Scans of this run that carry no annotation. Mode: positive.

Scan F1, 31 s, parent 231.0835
| m/z | I |
| :--- | :--- |
| 231.0829 | 999 |
| 143.0800 | 223 |
| 187.0358 | 197 |
| 213.0963 | 115 |
| 215.1423 | 115 |
| 81.0707 | 102 |
| 113.0717 | 102 |
| 139.0066 | 102 |
| 216.1191 | 88 |
| 155.0615 | 82 |
| 165.0685 | 79 |
| 175.0426 | 79 |
| 215.0816 | 75 |
| 114.0567 | 69 |
| 99.0488 | 65 |
| 93.0320 | 62 |
| 161.0554 | 62 |
| 169.0799 | 62 |
| 142.0845 | 59 |
| 176.0517 | 56 |
| 101.0966 | 52 |
| 139.0365 | 52 |

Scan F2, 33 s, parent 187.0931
| m/z | I |
| :--- | :--- |
| 187.0943 | 999 |
| 171.0658 | 168 |
| 156.0845 | 154 |
| 175.0602 | 137 |
| 151.0752 | 130 |
| 141.0517 | 127 |
| 159.0384 | 123 |
| 113.0725 | 113 |
| 157.0795 | 113 |
| 163.9102 | 113 |
| 183.0333 | 113 |
| 146.0151 | 103 |
| 96.0876 | 99 |
| 140.0881 | 99 |
| 121.0993 | 96 |
| 147.9973 | 96 |
| 122.0954 | 92 |
| 153.0100 | 92 |
| 111.0016 | 86 |
| 169.0793 | 82 |
| 141.0810 | 79 |
| 152.9563 | 79 |

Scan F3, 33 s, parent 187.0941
| m/z | I |
| :--- | :--- |
| 187.0934 | 999 |
| 141.0941 | 116 |
| 169.0849 | 89 |
| 155.0501 | 79 |
| 173.0778 | 77 |
| 180.0632 | 73 |
| 100.9891 | 68 |
| 113.0229 | 66 |
| 81.0681 | 64 |
| 162.0533 | 64 |
| 165.0494 | 61 |
| 166.0712 | 61 |
| 169.0626 | 61 |
| 95.0526 | 59 |
| 111.0742 | 59 |
| 169.1094 | 54 |
| 181.0306 | 52 |
| 155.0307 | 48 |
| 158.0828 | 48 |
| 168.0756 | 48 |
| 143.0838 | 45 |
| 151.0787 | 45 |

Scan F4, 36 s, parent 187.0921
| m/z | I |
| :--- | :--- |
| 187.0953 | 999 |
| 81.0693 | 161 |
| 147.0470 | 117 |
| 124.0815 | 111 |
| 151.0746 | 108 |
| 128.9532 | 103 |
| 145.9639 | 103 |
| 153.0524 | 88 |
| 133.0461 | 82 |
| 163.9407 | 76 |
| 96.0398 | 73 |
| 123.0402 | 73 |
| 166.0441 | 70 |
| 158.9857 | 67 |
| 168.0753 | 67 |
| 170.0899 | 64 |
| 125.0760 | 62 |
| 125.0591 | 59 |
| 109.0581 | 56 |
| 123.0781 | 56 |
| 135.0467 | 56 |
| 141.0264 | 56 |

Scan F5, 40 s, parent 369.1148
| m/z | I |
| :--- | :--- |
| 369.1193 | 999 |
| 211.0941 | 193 |
| 83.0500 | 147 |
| 206.0505 | 134 |
| 207.0605 | 134 |
| 225.0698 | 121 |
| 224.0920 | 118 |
| 310.1174 | 104 |
| 321.0779 | 101 |
| 273.1284 | 91 |
| 276.0883 | 91 |
| 193.0850 | 88 |
| 137.0296 | 85 |
| 181.0822 | 85 |
| 227.1034 | 85 |
| 366.6932 | 85 |
| 138.0534 | 82 |
| 207.1021 | 82 |
| 221.0702 | 82 |
| 158.1029 | 78 |
| 185.0309 | 78 |
| 203.0571 | 78 |

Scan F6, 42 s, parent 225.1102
| m/z | I |
| :--- | :--- |
| 225.1096 | 999 |
| 181.1444 | 209 |
| 206.0805 | 176 |
| 178.0766 | 127 |
| 122.0978 | 55 |
| 223.1007 | 55 |
| 203.0440 | 44 |
| 207.1282 | 40 |
| 201.0113 | 38 |
| 136.9313 | 35 |
| 216.0429 | 35 |
| 159.1087 | 34 |
| 209.0506 | 34 |
| 125.0382 | 33 |
| 190.0664 | 33 |
| 169.0018 | 32 |
| 182.1133 | 32 |
| 109.0764 | 31 |
| 181.0903 | 31 |
| 97.0749 | 29 |
| 186.0745 | 29 |
| 130.9913 | 28 |

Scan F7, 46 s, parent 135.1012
| m/z | I |
| :--- | :--- |
| 89.0593 | 999 |
| 135.0996 | 874 |
| 117.0902 | 223 |
| 107.0700 | 72 |
| 133.0003 | 72 |
| 90.0648 | 53 |

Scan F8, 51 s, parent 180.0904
| m/z | I |
| :--- | :--- |
| 171.0855 | 999 |
| 180.0897 | 636 |
| 118.0437 | 87 |
| 144.0603 | 81 |
| 162.0849 | 77 |
| 143.1043 | 59 |
| 144.1089 | 58 |
| 125.1055 | 54 |
| 123.0334 | 44 |
| 172.0885 | 44 |
| 114.0434 | 41 |
| 133.0191 | 40 |
| 164.0313 | 40 |
| 158.0838 | 38 |
| 108.0900 | 37 |
| 109.0409 | 36 |
| 131.0490 | 34 |
| 151.0833 | 34 |
| 128.0091 | 32 |
| 113.0581 | 30 |
| 164.9863 | 30 |

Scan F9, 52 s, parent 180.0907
| m/z | I |
| :--- | :--- |
| 180.0902 | 999 |
| 171.0864 | 959 |
| 118.0445 | 117 |
| 135.0581 | 107 |
| 144.0621 | 90 |
| 143.1076 | 79 |
| 105.0486 | 75 |
| 162.0858 | 71 |
| 127.0048 | 67 |
| 153.0723 | 67 |
| 167.0794 | 67 |
| 145.0054 | 65 |
| 165.1644 | 61 |
| 107.0373 | 58 |
| 151.0293 | 58 |
| 134.0095 | 56 |
| 159.8907 | 56 |
| 85.0292 | 54 |
| 156.0816 | 52 |
| 171.0613 | 52 |
| 95.0615 | 50 |
| 109.0425 | 48 |

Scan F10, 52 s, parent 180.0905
| m/z | I |
| :--- | :--- |
| 171.0862 | 999 |
| 180.0910 | 524 |
| 155.0381 | 64 |
| 158.0753 | 57 |
| 173.0619 | 52 |
| 144.1113 | 46 |
| 144.0402 | 45 |
| 118.0435 | 42 |
| 151.0459 | 40 |
| 147.0057 | 36 |
| 144.0573 | 35 |
| 140.0612 | 33 |
| 151.0716 | 33 |
| 159.0860 | 33 |
| 123.0061 | 32 |
| 125.0983 | 31 |

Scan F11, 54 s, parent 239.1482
| m/z | I |
| :--- | :--- |
| 89.0598 | 999 |
| 239.1464 | 626 |
| 133.0839 | 494 |
| 195.1190 | 187 |
| 177.1170 | 137 |
| 179.0863 | 95 |
| 134.0873 | 88 |
| 140.0459 | 86 |
| 178.1158 | 86 |
| 182.0466 | 84 |
| 90.0597 | 79 |
| 139.0602 | 79 |
| 183.0686 | 73 |
| 230.0640 | 73 |
| 180.0877 | 71 |
| 130.0783 | 68 |
| 126.9964 | 64 |
| 183.0966 | 64 |
| 95.0512 | 62 |
| 170.9874 | 57 |
| 162.0702 | 55 |
| 209.0319 | 55 |

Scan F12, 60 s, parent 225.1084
| m/z | I |
| :--- | :--- |
| 225.1079 | 999 |
| 207.1416 | 105 |
| 148.0828 | 101 |
| 121.1021 | 81 |
| 209.1090 | 72 |
| 219.0638 | 72 |
| 187.0982 | 70 |
| 206.1236 | 68 |
| 199.1190 | 64 |
| 209.1324 | 61 |
| 203.0321 | 59 |
| 171.0488 | 57 |
| 167.1081 | 50 |
| 179.0951 | 50 |
| 166.0862 | 48 |
| 222.0744 | 48 |
| 83.0429 | 46 |
| 171.0020 | 46 |
| 209.0768 | 46 |
| 106.0749 | 42 |
| 133.0208 | 42 |
| 166.9989 | 42 |

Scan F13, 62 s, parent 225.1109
| m/z | I |
| :--- | :--- |
| 225.1090 | 999 |
| 165.0993 | 144 |
| 139.0394 | 79 |
| 133.0932 | 76 |
| 143.1078 | 72 |
| 194.0590 | 67 |
| 166.0568 | 65 |
| 192.0643 | 65 |
| 81.0316 | 63 |
| 136.0768 | 63 |
| 114.0943 | 58 |
| 180.0483 | 58 |
| 210.1133 | 56 |
| 122.0984 | 51 |
| 122.0529 | 49 |
| 182.1274 | 49 |
| 134.9508 | 46 |
| 183.1029 | 46 |
| 123.0442 | 44 |
| 189.1199 | 44 |
| 223.1329 | 42 |
| 222.9605 | 37 |

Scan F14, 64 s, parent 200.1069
| m/z | I |
| :--- | :--- |
| 200.1046 | 999 |
| 176.9735 | 138 |
| 155.0718 | 130 |
| 181.0728 | 87 |
| 154.0412 | 84 |
| 189.0564 | 81 |
| 192.9826 | 81 |
| 139.0578 | 79 |
| 136.9237 | 76 |
| 155.1062 | 76 |
| 162.0697 | 76 |
| 178.0243 | 71 |
| 167.1086 | 68 |
| 181.0318 | 65 |
| 107.0495 | 60 |
| 137.0629 | 60 |
| 171.0806 | 57 |
| 182.0661 | 57 |
| 182.0848 | 57 |
| 123.0430 | 54 |
| 175.9714 | 54 |
| 194.9910 | 52 |

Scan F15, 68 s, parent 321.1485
| m/z | I |
| :--- | :--- |
| 321.1530 | 999 |
| 303.1417 | 616 |
| 304.1510 | 202 |
| 319.2259 | 127 |
| 188.0192 | 123 |
| 219.1088 | 113 |
| 225.0942 | 103 |
| 267.1594 | 99 |
| 185.1313 | 96 |
| 262.0703 | 96 |
| 257.0782 | 92 |
| 120.0777 | 89 |
| 290.0934 | 89 |
| 319.1630 | 89 |
| 151.0591 | 86 |
| 254.0951 | 82 |
| 275.0986 | 82 |
| 125.1040 | 79 |
| 192.0466 | 79 |
| 133.1001 | 72 |
| 189.0875 | 72 |
| 319.1943 | 72 |

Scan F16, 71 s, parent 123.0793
| m/z | I |
| :--- | :--- |
| 123.0801 | 999 |
| 108.0631 | 46 |
| 96.0871 | 44 |
| 95.0827 | 40 |

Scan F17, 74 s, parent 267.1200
| m/z | I |
| :--- | :--- |
| 267.1192 | 999 |
| 183.1029 | 132 |
| 231.0841 | 116 |
| 191.0978 | 106 |
| 231.0541 | 97 |
| 121.1070 | 87 |
| 192.0459 | 81 |
| 251.1028 | 81 |
| 209.0740 | 77 |
| 191.1723 | 64 |
| 177.1183 | 61 |
| 221.0108 | 61 |
| 193.0876 | 55 |
| 219.1734 | 55 |
| 233.0232 | 55 |
| 245.0338 | 55 |
| 133.0752 | 52 |

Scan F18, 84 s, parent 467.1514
| m/z | I |
| :--- | :--- |
| 467.1518 | 999 |
| 267.1213 | 968 |
| 265.1090 | 320 |
| 225.1029 | 317 |
| 267.1494 | 292 |
| 223.0900 | 200 |
| 265.0289 | 132 |
| 209.1036 | 129 |
| 269.1365 | 123 |
| 113.0583 | 101 |
| 251.0011 | 101 |
| 244.0985 | 98 |
| 347.0838 | 98 |
| 200.0054 | 95 |
| 311.0941 | 95 |
| 167.0620 | 92 |
| 334.0458 | 92 |
| 384.0700 | 92 |
| 236.0995 | 89 |
| 124.0741 | 86 |
| 166.0678 | 86 |
| 347.1135 | 86 |

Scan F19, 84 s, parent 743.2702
| m/z | I |
| :--- | :--- |
| 383.1303 | 999 |
| 221.0808 | 168 |
| 412.0023 | 130 |
| 384.1343 | 116 |
| 306.0633 | 97 |
| 310.0289 | 76 |
| 338.1321 | 76 |
| 202.0427 | 70 |
| 532.8979 | 70 |
| 301.1096 | 68 |
| 385.1456 | 65 |
| 501.1651 | 65 |
| 561.2204 | 60 |
| 316.9853 | 57 |
| 371.0975 | 57 |
| 422.1302 | 57 |
| 542.1287 | 57 |
| 182.0896 | 54 |
| 460.9984 | 54 |
| 591.1498 | 54 |
| 187.0184 | 51 |
| 387.1579 | 51 |

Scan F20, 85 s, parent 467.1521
| m/z | I |
| :--- | :--- |
| 467.1510 | 999 |
| 267.1201 | 633 |
| 223.0948 | 347 |
| 265.1066 | 243 |
| 267.1528 | 172 |
| 165.0116 | 117 |
| 225.1067 | 111 |
| 269.1324 | 105 |
| 285.1460 | 98 |
| 137.0629 | 95 |
| 371.1318 | 83 |
| 257.0952 | 80 |
| 235.0529 | 77 |
| 125.0576 | 74 |
| 153.0577 | 71 |
| 291.0920 | 71 |
| 352.0198 | 71 |
| 149.0697 | 68 |
| 263.0880 | 68 |
| 296.1063 | 68 |
| 301.9535 | 68 |
| 331.1532 | 68 |

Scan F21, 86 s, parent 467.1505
| m/z | I |
| :--- | :--- |
| 467.1492 | 999 |
| 223.0934 | 508 |
| 267.1190 | 258 |
| 295.1158 | 150 |
| 225.1060 | 133 |
| 265.0761 | 119 |
| 265.1053 | 119 |
| 225.0737 | 117 |
| 239.1345 | 111 |
| 277.0547 | 97 |
| 304.0863 | 94 |
| 231.0688 | 92 |
| 269.0974 | 86 |
| 139.0458 | 80 |
| 173.0899 | 80 |
| 401.4686 | 80 |
| 154.0534 | 78 |
| 417.0295 | 75 |
| 349.1477 | 69 |
| 371.1214 | 69 |
| 104.1078 | 67 |
| 268.1556 | 67 |

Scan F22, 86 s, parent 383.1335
| m/z | I |
| :--- | :--- |
| 383.1339 | 999 |
| 223.0941 | 349 |
| 183.0991 | 268 |
| 185.0441 | 101 |
| 220.0735 | 83 |
| 221.0783 | 67 |
| 249.0606 | 65 |
| 381.2141 | 63 |
| 343.0594 | 59 |
| 158.9727 | 55 |
| 262.0711 | 55 |
| 225.1095 | 54 |
| 274.0588 | 54 |
| 364.1628 | 52 |
| 205.0846 | 48 |
| 269.1635 | 48 |
| 187.0619 | 44 |
| 205.0614 | 44 |
| 279.0806 | 44 |
| 130.0490 | 42 |
| 184.0629 | 42 |
| 242.1470 | 42 |

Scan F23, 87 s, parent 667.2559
| m/z | I |
| :--- | :--- |
| 467.1493 | 999 |
| 468.1569 | 141 |
| 383.1291 | 120 |
| 454.4644 | 54 |
| 384.1284 | 49 |
| 458.5519 | 49 |
| 545.5540 | 48 |
| 401.0595 | 46 |
| 622.0362 | 46 |
| 306.1149 | 41 |
| 665.2886 | 41 |
| 353.0238 | 38 |
| 484.0955 | 38 |
| 193.0454 | 36 |
| 408.0309 | 35 |
| 555.1373 | 35 |
| 169.0246 | 33 |
| 297.1315 | 33 |
| 423.0339 | 33 |
| 258.0068 | 32 |
| 487.8912 | 32 |
| 497.0994 | 32 |

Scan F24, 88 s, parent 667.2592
| m/z | I |
| :--- | :--- |
| 467.1530 | 999 |
| 468.1583 | 372 |
| 304.0880 | 145 |
| 622.0230 | 134 |
| 383.1276 | 89 |
| 568.7219 | 66 |
| 503.0258 | 64 |
| 307.0925 | 62 |
| 425.0982 | 60 |
| 453.1662 | 59 |
| 160.0723 | 55 |
| 248.0969 | 55 |
| 301.0876 | 55 |
| 391.0762 | 55 |
| 192.0558 | 53 |
| 271.0944 | 53 |
| 400.1697 | 53 |
| 278.1052 | 51 |
| 445.0126 | 51 |
| 452.2042 | 51 |
| 221.0761 | 49 |
| 294.0995 | 49 |

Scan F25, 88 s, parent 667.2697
| m/z | I |
| :--- | :--- |
| 467.1483 | 999 |
| 468.1441 | 187 |
| 469.1608 | 184 |
| 622.0179 | 117 |
| 632.1966 | 108 |
| 236.1160 | 99 |
| 428.0140 | 96 |
| 459.1375 | 90 |
| 449.8654 | 87 |
| 581.0977 | 87 |
| 370.9977 | 84 |
| 463.0016 | 81 |
| 383.1468 | 78 |
| 410.2127 | 78 |
| 507.2334 | 78 |
| 622.0679 | 78 |
| 363.1529 | 75 |
| 396.1089 | 75 |
| 265.1887 | 72 |
| 508.1096 | 69 |
| 279.0367 | 66 |
| 309.1094 | 66 |

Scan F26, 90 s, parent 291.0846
| m/z | I |
| :--- | :--- |
| 139.0385 | 999 |
| 147.0416 | 258 |
| 291.0854 | 245 |
| 207.0654 | 219 |
| 123.0431 | 172 |
| 161.0589 | 128 |
| 140.0400 | 117 |
| 179.0681 | 110 |
| 165.0519 | 104 |
| 274.1338 | 99 |
| 151.0446 | 86 |
| 189.0606 | 83 |
| 120.9877 | 78 |
| 252.0749 | 78 |
| 111.0810 | 76 |
| 244.0645 | 68 |
| 274.0801 | 68 |
| 177.0524 | 65 |
| 272.0819 | 65 |
| 127.0283 | 57 |
| 249.0696 | 57 |
| 273.1244 | 57 |

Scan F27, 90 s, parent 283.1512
| m/z | I |
| :--- | :--- |
| 283.1506 | 999 |
| 227.0535 | 120 |
| 211.1646 | 72 |
| 199.8612 | 66 |
| 169.0582 | 64 |
| 166.0560 | 62 |
| 168.0738 | 62 |
| 167.0566 | 58 |
| 221.0991 | 56 |
| 189.0762 | 54 |
| 242.0619 | 54 |
| 173.1220 | 52 |
| 131.0450 | 50 |
| 148.1102 | 50 |
| 252.1300 | 50 |
| 135.0373 | 44 |
| 148.0830 | 44 |
| 158.9753 | 44 |
| 193.0863 | 44 |
| 207.0101 | 44 |
| 222.1027 | 44 |
| 265.1050 | 44 |

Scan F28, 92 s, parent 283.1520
| m/z | I |
| :--- | :--- |
| 283.1524 | 999 |
| 265.1446 | 139 |
| 99.0407 | 62 |
| 169.0434 | 62 |
| 202.0454 | 52 |
| 139.0511 | 45 |
| 151.0798 | 44 |
| 167.1176 | 44 |
| 218.0634 | 44 |
| 167.0710 | 42 |
| 179.0576 | 40 |
| 197.0273 | 40 |
| 233.0653 | 40 |
| 234.1875 | 40 |
| 195.0399 | 38 |
| 128.9861 | 37 |
| 206.1310 | 35 |
| 275.0391 | 35 |
| 83.0507 | 33 |
| 224.0981 | 32 |
| 239.0240 | 32 |
| 267.0786 | 32 |

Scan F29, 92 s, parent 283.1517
| m/z | I |
| :--- | :--- |
| 283.1500 | 999 |
| 281.1373 | 67 |
| 265.1394 | 59 |
| 223.0953 | 45 |
| 179.0533 | 37 |
| 171.0491 | 34 |
| 177.0075 | 33 |
| 178.0883 | 33 |
| 199.0297 | 32 |
| 264.0441 | 32 |
| 124.0755 | 30 |
| 169.0156 | 30 |
| 208.0266 | 30 |
| 237.1220 | 30 |
| 275.1059 | 30 |
| 99.1146 | 29 |
| 237.2034 | 28 |
| 243.1303 | 28 |
| 190.0603 | 26 |
| 218.8383 | 26 |
| 129.0564 | 25 |
| 138.0507 | 25 |

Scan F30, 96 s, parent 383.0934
| m/z | I |
| :--- | :--- |
| 383.0954 | 999 |
| 381.1590 | 136 |
| 223.0915 | 122 |
| 199.0064 | 113 |
| 258.0584 | 105 |
| 177.0528 | 100 |
| 309.0846 | 91 |
| 302.0713 | 89 |
| 187.0959 | 86 |
| 353.6749 | 83 |
| 137.0567 | 75 |
| 327.0834 | 75 |
| 143.0987 | 72 |
| 343.0558 | 72 |
| 99.0788 | 69 |
| 191.0233 | 66 |
| 215.0804 | 66 |
| 224.0910 | 66 |
| 183.0960 | 64 |
| 187.0613 | 64 |
| 339.0687 | 64 |
| 181.0821 | 61 |

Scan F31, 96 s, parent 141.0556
| m/z | I |
| :--- | :--- |
| 141.0538 | 999 |
| 126.0334 | 166 |
| 111.0078 | 156 |
| 112.0717 | 121 |
| 113.0944 | 101 |
| 109.0267 | 83 |
| 95.0836 | 76 |
| 125.0523 | 66 |

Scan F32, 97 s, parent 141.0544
| m/z | I |
| :--- | :--- |
| 141.0558 | 999 |
| 126.0292 | 138 |
| 113.0950 | 120 |
| 129.0284 | 98 |
| 111.0156 | 71 |
| 95.0486 | 68 |
| 115.0164 | 65 |
| 113.0343 | 61 |
| 130.9719 | 49 |

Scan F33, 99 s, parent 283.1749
| m/z | I |
| :--- | :--- |
| 133.0846 | 999 |
| 89.0600 | 810 |
| 283.1716 | 769 |
| 177.1130 | 359 |
| 134.0887 | 117 |
| 239.1485 | 113 |
| 151.0949 | 109 |
| 235.0536 | 79 |
| 124.1136 | 66 |
| 222.1381 | 66 |
| 259.0126 | 66 |
| 90.0685 | 64 |
| 260.0273 | 62 |
| 265.1508 | 62 |
| 205.0676 | 60 |
| 195.1202 | 58 |
| 107.0661 | 54 |
| 121.0337 | 54 |
| 177.0009 | 54 |
| 101.0568 | 52 |
| 221.1431 | 52 |
| 165.0475 | 50 |

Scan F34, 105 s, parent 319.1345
| m/z | I |
| :--- | :--- |
| 319.1357 | 999 |
| 261.1278 | 170 |
| 136.0754 | 86 |
| 243.0500 | 84 |
| 275.0029 | 62 |
| 291.0869 | 62 |
| 117.0685 | 60 |
| 231.1357 | 55 |
| 239.0356 | 55 |
| 317.0566 | 55 |
| 265.0649 | 46 |
| 169.0472 | 44 |
| 241.0980 | 42 |
| 285.0520 | 42 |
| 317.0912 | 42 |
| 86.0944 | 40 |
| 177.0923 | 40 |
| 291.0496 | 40 |
| 245.0935 | 38 |
| 103.0745 | 37 |
| 155.0760 | 37 |
| 218.0260 | 37 |

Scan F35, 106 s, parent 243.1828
| m/z | I |
| :--- | :--- |
| 243.1837 | 999 |
| 123.1160 | 130 |
| 102.0902 | 122 |
| 209.1492 | 111 |
| 128.1067 | 97 |
| 84.0807 | 93 |
| 167.0825 | 83 |
| 110.0707 | 66 |
| 109.0635 | 62 |
| 205.0429 | 56 |
| 227.0916 | 56 |
| 239.0763 | 54 |
| 149.0641 | 50 |
| 150.1007 | 50 |
| 179.0760 | 45 |
| 209.1182 | 45 |
| 158.0090 | 41 |
| 224.1270 | 41 |
| 191.1061 | 39 |
| 137.0970 | 37 |
| 185.0822 | 37 |
| 225.1498 | 35 |

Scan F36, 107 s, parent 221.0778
| m/z | I |
| :--- | :--- |
| 221.0759 | 999 |
| 204.0102 | 106 |
| 203.1191 | 98 |
| 163.0391 | 95 |
| 192.9464 | 92 |
| 160.0568 | 87 |
| 154.9903 | 84 |
| 211.0497 | 81 |
| 183.0474 | 73 |
| 137.0313 | 71 |
| 117.0694 | 68 |
| 206.0256 | 62 |
| 211.2603 | 62 |
| 149.0973 | 54 |
| 197.7797 | 54 |
| 213.0974 | 54 |
| 204.0637 | 46 |
| 179.0459 | 43 |

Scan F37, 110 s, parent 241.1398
| m/z | I |
| :--- | :--- |
| 241.1423 | 999 |
| 102.0896 | 113 |
| 155.0092 | 113 |
| 223.0929 | 98 |
| 139.0737 | 78 |
| 177.0063 | 72 |
| 105.0678 | 70 |
| 152.1000 | 67 |
| 228.0631 | 63 |
| 155.0743 | 61 |
| 102.0758 | 56 |
| 95.0475 | 54 |
| 119.0846 | 54 |
| 138.9703 | 52 |
| 188.1123 | 52 |
| 143.1031 | 50 |
| 101.0603 | 48 |
| 164.0311 | 48 |
| 83.0469 | 46 |
| 161.0999 | 46 |
| 182.1018 | 43 |
| 221.0864 | 43 |

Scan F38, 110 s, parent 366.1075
| m/z | I |
| :--- | :--- |
| 185.0822 | 999 |
| 347.1683 | 823 |
| 366.1068 | 730 |
| 153.0535 | 357 |
| 294.0838 | 265 |
| 324.2069 | 205 |
| 154.0596 | 185 |
| 174.0458 | 157 |
| 349.1748 | 157 |
| 185.0545 | 152 |
| 113.0605 | 136 |
| 186.0532 | 136 |
| 85.0268 | 132 |
| 186.0836 | 124 |
| 232.1202 | 124 |
| 262.1819 | 124 |
| 315.0257 | 120 |
| 183.0754 | 116 |
| 250.1045 | 116 |
| 271.0938 | 116 |
| 298.0322 | 116 |
| 181.0379 | 112 |

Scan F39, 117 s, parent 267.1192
| m/z | I |
| :--- | :--- |
| 267.1208 | 999 |
| 209.0909 | 115 |
| 178.0826 | 101 |
| 259.1297 | 85 |
| 134.0740 | 82 |
| 99.0388 | 76 |
| 93.0645 | 71 |
| 237.0590 | 71 |
| 265.1444 | 71 |
| 81.0712 | 68 |
| 172.0122 | 68 |
| 191.0208 | 68 |
| 201.0522 | 68 |
| 203.0716 | 68 |
| 233.0048 | 68 |
| 111.9825 | 65 |
| 197.1043 | 65 |
| 85.0272 | 63 |
| 141.0742 | 63 |
| 236.0940 | 63 |
| 207.0983 | 57 |
| 208.1279 | 57 |

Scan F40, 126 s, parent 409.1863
| m/z | I |
| :--- | :--- |
| 409.1903 | 999 |
| 391.1919 | 177 |
| 241.1402 | 57 |
| 368.2240 | 29 |
| 278.1523 | 26 |
| 392.1989 | 25 |
| 149.0590 | 23 |
| 225.0781 | 22 |
| 221.0883 | 22 |
| 305.1374 | 22 |
| 184.0742 | 21 |
| 227.0541 | 20 |
| 393.1998 | 20 |
| 209.0774 | 18 |
| 225.0498 | 16 |
| 249.1048 | 16 |
| 324.1191 | 15 |
| 88.0464 | 14 |
| 240.0913 | 14 |
| 84.0452 | 14 |
| 131.0846 | 14 |
| 230.1398 | 13 |

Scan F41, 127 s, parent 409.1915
| m/z | I |
| :--- | :--- |
| 391.1948 | 999 |
| 407.1879 | 496 |
| 392.1996 | 353 |
| 209.0771 | 250 |
| 136.0646 | 206 |
| 221.0751 | 203 |
| 278.1631 | 163 |
| 213.1155 | 123 |
| 87.0474 | 117 |
| 253.0799 | 117 |
| 229.0895 | 113 |
| 225.1146 | 110 |
| 226.0519 | 107 |
| 227.0904 | 107 |
| 166.0994 | 103 |
| 393.1916 | 103 |
| 260.1514 | 100 |
| 302.0406 | 100 |
| 406.7164 | 100 |
| 391.1006 | 93 |
| 186.0933 | 90 |
| 207.0939 | 90 |

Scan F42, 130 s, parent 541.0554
| m/z | I |
| :--- | :--- |
| 271.0318 | 999 |
| 156.0110 | 442 |
| 272.0338 | 173 |
| 283.1522 | 128 |
| 273.0252 | 101 |
| 281.1364 | 62 |
| 269.1375 | 53 |
| 157.0133 | 44 |
| 279.1244 | 36 |
| 283.1187 | 34 |

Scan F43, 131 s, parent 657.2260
| m/z | I |
| :--- | :--- |
| 271.0318 | 999 |
| 156.0110 | 351 |
| 272.0321 | 128 |
| 273.0280 | 68 |
| 207.1377 | 55 |
| 157.0128 | 36 |

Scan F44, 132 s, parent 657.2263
| m/z | I |
| :--- | :--- |
| 271.0312 | 999 |
| 156.0113 | 332 |
| 272.0323 | 116 |
| 273.0276 | 111 |
| 207.1367 | 37 |

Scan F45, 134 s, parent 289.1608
| m/z | I |
| :--- | :--- |
| 289.1626 | 999 |
| 287.1772 | 66 |
| 205.0993 | 54 |
| 102.0918 | 48 |
| 176.0496 | 46 |
| 261.1508 | 46 |
| 94.0635 | 45 |
| 127.0389 | 45 |
| 173.0537 | 45 |
| 156.0629 | 42 |
| 143.0151 | 41 |
| 253.0697 | 41 |
| 252.1101 | 39 |
| 130.0460 | 34 |
| 200.1078 | 34 |
| 224.1610 | 34 |
| 271.1685 | 34 |
| 167.0694 | 32 |
| 245.0784 | 32 |
| 133.0992 | 31 |
| 182.1260 | 31 |
| 243.1802 | 31 |

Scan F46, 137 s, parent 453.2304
| m/z | I |
| :--- | :--- |
| 453.2306 | 999 |
| 435.2186 | 188 |
| 437.2224 | 53 |
| 436.2245 | 50 |
| 267.1527 | 47 |
| 451.2608 | 47 |
| 451.2230 | 46 |
| 451.1368 | 45 |
| 244.0798 | 36 |
| 265.1432 | 34 |
| 335.0850 | 34 |
| 251.1232 | 33 |
| 195.0999 | 30 |
| 237.1073 | 30 |
| 206.1042 | 29 |
| 288.1521 | 29 |
| 324.1080 | 29 |
| 363.1441 | 29 |
| 147.0794 | 28 |
| 251.1026 | 28 |
| 295.1478 | 28 |
| 105.0747 | 27 |

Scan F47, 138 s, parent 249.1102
| m/z | I |
| :--- | :--- |
| 249.1094 | 999 |
| 141.0694 | 175 |
| 146.0713 | 142 |
| 231.1071 | 142 |
| 128.0624 | 138 |
| 233.1193 | 135 |
| 161.0945 | 128 |
| 110.9689 | 115 |
| 171.0769 | 115 |
| 213.1590 | 108 |
| 162.9933 | 101 |
| 171.1167 | 101 |
| 175.0749 | 101 |
| 240.1147 | 98 |
| 207.0593 | 95 |
| 84.0659 | 88 |
| 187.0700 | 88 |
| 191.0690 | 81 |
| 219.0948 | 81 |
| 228.0610 | 81 |
| 137.0966 | 78 |
| 159.1167 | 74 |

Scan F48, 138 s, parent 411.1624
| m/z | I |
| :--- | :--- |
| 409.1810 | 999 |
| 411.1612 | 606 |
| 278.1636 | 154 |
| 391.2005 | 113 |
| 248.0997 | 105 |
| 225.1002 | 76 |
| 251.1277 | 67 |
| 253.1387 | 64 |
| 214.9199 | 62 |
| 290.0821 | 59 |
| 203.0576 | 57 |
| 231.0997 | 57 |
| 285.0736 | 57 |
| 189.0473 | 56 |
| 220.0977 | 56 |
| 127.0390 | 54 |
| 195.1251 | 54 |
| 395.2232 | 54 |
| 266.0681 | 52 |
| 395.1659 | 52 |
| 87.0431 | 51 |
| 359.1826 | 51 |

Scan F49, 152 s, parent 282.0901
| m/z | I |
| :--- | :--- |
| 240.0438 | 999 |
| 208.0159 | 584 |
| 156.0117 | 471 |
| 282.0926 | 305 |
| 241.0442 | 269 |
| 239.0392 | 129 |
| 191.0314 | 98 |
| 222.0335 | 92 |
| 108.0436 | 87 |
| 225.1133 | 84 |
| 265.1413 | 83 |
| 209.0194 | 76 |
| 165.0862 | 73 |
| 207.0099 | 71 |
| 247.1323 | 68 |
| 99.0428 | 53 |
| 148.1173 | 43 |
| 139.0330 | 42 |
| 245.1186 | 42 |
| 141.0942 | 41 |
| 183.0976 | 39 |
| 191.0652 | 37 |

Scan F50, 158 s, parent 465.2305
| m/z | I |
| :--- | :--- |
| 465.2310 | 999 |
| 407.2233 | 188 |
| 247.0908 | 77 |
| 407.2581 | 75 |
| 137.0611 | 67 |
| 463.2056 | 60 |
| 281.1147 | 58 |
| 261.0873 | 50 |
| 267.1649 | 50 |
| 151.0418 | 47 |
| 463.1595 | 44 |
| 313.1561 | 42 |
| 203.0665 | 40 |
| 118.1014 | 39 |
| 172.1379 | 39 |
| 317.1384 | 39 |
| 462.2666 | 37 |
| 150.0992 | 34 |
| 362.0758 | 34 |
| 380.1648 | 33 |
| 435.1180 | 33 |
| 299.1192 | 32 |

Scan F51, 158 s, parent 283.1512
| m/z | I |
| :--- | :--- |
| 283.1525 | 999 |
| 123.0414 | 779 |
| 225.1097 | 165 |
| 265.1429 | 138 |
| 267.1696 | 128 |
| 99.0478 | 104 |
| 85.0634 | 93 |
| 266.1479 | 87 |
| 167.0710 | 84 |
| 209.1134 | 84 |
| 111.0741 | 81 |
| 137.0579 | 72 |
| 165.0915 | 71 |
| 240.0434 | 68 |
| 281.1302 | 68 |
| 207.0917 | 66 |
| 124.0479 | 64 |
| 247.1647 | 64 |
| 209.0881 | 57 |
| 226.1065 | 53 |
| 121.0274 | 52 |
| 107.0852 | 51 |

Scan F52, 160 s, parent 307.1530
| m/z | I |
| :--- | :--- |
| 307.1504 | 999 |
| 127.0404 | 130 |
| 99.0452 | 70 |
| 305.1468 | 68 |
| 289.1482 | 60 |
| 271.1715 | 56 |
| 231.1299 | 53 |
| 201.0837 | 50 |
| 222.0660 | 44 |
| 137.0992 | 42 |
| 171.0945 | 40 |
| 175.1473 | 40 |
| 225.1432 | 40 |
| 203.0553 | 37 |
| 219.0620 | 36 |
| 291.1156 | 35 |
| 192.1028 | 34 |
| 255.1850 | 31 |
| 264.1565 | 31 |
| 265.0591 | 31 |
| 149.1234 | 30 |
| 227.1033 | 30 |

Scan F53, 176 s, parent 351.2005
| m/z | I |
| :--- | :--- |
| 89.0601 | 999 |
| 188.1006 | 604 |
| 133.0883 | 537 |
| 310.0877 | 442 |
| 349.2028 | 440 |
| 166.0890 | 359 |
| 144.0740 | 300 |
| 210.1133 | 250 |
| 333.2045 | 239 |
| 167.0696 | 203 |
| 349.1636 | 203 |
| 311.0861 | 181 |
| 258.0738 | 159 |
| 177.1049 | 147 |
| 319.0920 | 145 |
| 141.0861 | 117 |
| 87.0429 | 114 |
| 191.0815 | 111 |
| 265.1705 | 106 |
| 213.1260 | 97 |
| 153.0932 | 95 |
| 232.1337 | 95 |

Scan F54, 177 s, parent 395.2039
| m/z | I |
| :--- | :--- |
| 395.2031 | 999 |
| 167.0708 | 306 |
| 393.1913 | 83 |
| 193.0851 | 54 |
| 168.0722 | 41 |
| 393.2249 | 39 |
| 89.0591 | 37 |
| 123.0423 | 37 |
| 211.0946 | 31 |
| 205.1332 | 29 |
| 370.6779 | 24 |
| 392.6962 | 24 |
| 137.0589 | 22 |
| 125.0966 | 21 |
| 113.0672 | 18 |
| 220.0930 | 17 |
| 335.1477 | 17 |
| 370.1981 | 17 |
| 393.1625 | 16 |
| 219.1272 | 16 |
| 378.1301 | 16 |
| 97.0727 | 15 |

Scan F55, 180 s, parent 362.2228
| m/z | I |
| :--- | :--- |
| 133.0849 | 999 |
| 89.0591 | 772 |
| 177.1100 | 539 |
| 80.0533 | 342 |
| 102.0670 | 225 |
| 124.0809 | 222 |
| 199.1222 | 185 |
| 155.0999 | 137 |
| 146.0931 | 135 |
| 183.1459 | 105 |
| 221.1407 | 105 |
| 181.0844 | 87 |
| 305.1316 | 80 |
| 164.1042 | 79 |
| 111.0726 | 74 |
| 243.1086 | 67 |
| 221.0932 | 62 |
| 180.1648 | 60 |
| 307.1544 | 60 |
| 90.0600 | 58 |
| 134.0916 | 53 |
| 203.0663 | 53 |

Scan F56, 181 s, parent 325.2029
| m/z | I |
| :--- | :--- |
| 323.1819 | 999 |
| 165.0925 | 358 |
| 89.0611 | 346 |
| 323.1495 | 346 |
| 109.0986 | 333 |
| 133.1018 | 321 |
| 141.0571 | 302 |
| 125.0996 | 295 |
| 177.1122 | 283 |
| 135.0792 | 277 |
| 171.0621 | 251 |
| 95.0839 | 245 |
| 309.2188 | 239 |
| 97.0656 | 232 |
| 309.1766 | 232 |
| 229.1127 | 226 |
| 195.0980 | 220 |
| 86.0693 | 207 |
| 179.0447 | 201 |
| 281.1151 | 201 |
| 99.0437 | 195 |
| 113.0980 | 189 |

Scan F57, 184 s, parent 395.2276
| m/z | I |
| :--- | :--- |
| 89.0607 | 999 |
| 133.0845 | 908 |
| 393.1864 | 709 |
| 188.1044 | 626 |
| 393.2221 | 572 |
| 144.0781 | 551 |
| 262.1537 | 543 |
| 166.0903 | 518 |
| 210.1137 | 340 |
| 177.1154 | 319 |
| 393.1523 | 257 |
| 201.0761 | 236 |
| 221.1184 | 191 |
| 221.1420 | 191 |
| 128.0636 | 182 |
| 121.0864 | 174 |
| 134.0878 | 174 |
| 255.1716 | 174 |
| 208.1082 | 166 |
| 223.0958 | 166 |
| 279.1651 | 162 |
| 124.0788 | 157 |

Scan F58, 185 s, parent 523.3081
| m/z | I |
| :--- | :--- |
| 523.3081 | 999 |
| 181.0485 | 202 |
| 521.2932 | 73 |
| 185.0791 | 34 |
| 140.0473 | 25 |
| 343.1053 | 23 |
| 182.0661 | 22 |
| 261.1057 | 20 |
| 267.1540 | 20 |
| 521.2374 | 19 |
| 267.0846 | 19 |
| 296.1026 | 17 |
| 191.1040 | 16 |
| 435.2733 | 16 |
| 281.1430 | 16 |
| 123.0408 | 15 |
| 520.2725 | 15 |
| 89.0623 | 15 |
| 402.1502 | 15 |
| 154.0584 | 14 |
| 471.3103 | 14 |
| 505.2798 | 14 |

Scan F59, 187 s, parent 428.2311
| m/z | I |
| :--- | :--- |
| 428.2304 | 999 |
| 425.7253 | 136 |
| 166.0903 | 102 |
| 133.0848 | 75 |
| 188.1050 | 63 |
| 254.1404 | 59 |
| 425.2217 | 53 |
| 89.0608 | 52 |
| 426.2236 | 51 |
| 232.1278 | 46 |
| 417.2302 | 45 |
| 144.0768 | 20 |
| 177.1085 | 20 |
| 210.1166 | 19 |
| 375.2537 | 19 |
| 417.7437 | 19 |
| 426.2703 | 19 |
| 426.1867 | 17 |
| 232.0657 | 16 |
| 265.0931 | 15 |
| 90.0628 | 14 |
| 131.0840 | 14 |

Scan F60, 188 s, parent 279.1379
| m/z | I |
| :--- | :--- |
| 279.1392 | 999 |
| 267.0897 | 367 |
| 237.0874 | 160 |
| 223.0730 | 151 |
| 211.0744 | 142 |
| 225.0911 | 139 |
| 233.0930 | 133 |
| 261.1337 | 129 |
| 251.1104 | 107 |
| 197.0611 | 88 |
| 220.0735 | 77 |
| 219.0804 | 76 |
| 238.1000 | 72 |
| 228.0710 | 69 |
| 195.0757 | 66 |
| 190.0732 | 62 |
| 208.0889 | 62 |
| 199.0741 | 58 |
| 264.1133 | 56 |
| 179.0830 | 53 |
| 181.0613 | 53 |
| 258.0867 | 50 |
